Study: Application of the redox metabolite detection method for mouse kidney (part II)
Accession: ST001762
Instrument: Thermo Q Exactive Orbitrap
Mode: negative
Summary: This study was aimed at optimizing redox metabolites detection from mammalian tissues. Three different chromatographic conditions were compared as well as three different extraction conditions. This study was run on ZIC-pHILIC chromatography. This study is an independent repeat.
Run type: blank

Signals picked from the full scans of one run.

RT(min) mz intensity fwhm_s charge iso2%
8.69 182.931 2.6e4 6 - -
8.69 127.897 2.5e4 6 - -
8.72 113.024 3.5e4 22 - -
8.72 337.898 3.4e4 7 - -
8.72 120.972 3.1e4 16 - -
8.72 163.077 3.0e4 21 - -
8.72 122.025 3.0e4 12 - -
8.72 260.880 2.6e4 6 - -
8.72 254.919 2.4e4 6 - -
8.74 197.987 5.7e4 114 - -
8.74 371.066 3.9e4 7 - -
8.74 77.970 3.8e4 19 - -
8.74 111.045 3.5e4 9 - -
8.74 314.930 3.0e4 9 - -
8.74 173.082 2.9e4 10 - -
8.74 378.858 2.4e4 4 - -
8.77 114.936 4.4e4 7 - -
8.77 141.056 4.2e4 7 - -
8.77 223.134 3.6e4 7 - -
8.77 159.103 3.0e4 7 - -
8.79 175.025 5.2e4 21 - -
8.79 154.087 5.1e4 40 - -
8.79 99.009 4.1e4 27 - -
8.79 116.080 3.3e4 19 - -
8.79 199.098 3.3e4 46 - -
8.79 354.879 3.3e4 4 - -
8.79 262.153 3.0e4 6 - -
8.79 105.056 3.0e4 6 - -
8.79 131.071 3.0e4 7 - -
8.79 173.046 2.9e4 7 - -
8.79 526.818 2.7e4 12 - -
8.79 315.928 2.5e4 6 - -
8.79 402.845 2.4e4 4 - -
8.82 179.056 5.7e4 13 - -
8.82 267.233 2.7e4 10 - -
8.84 278.881 3.9e4 16 - -
8.84 300.904 3.8e4 10 - -
8.84 172.143 2.7e4 7 - -
8.84 278.928 2.6e4 6 - -
8.84 356.905 2.6e4 6 - -
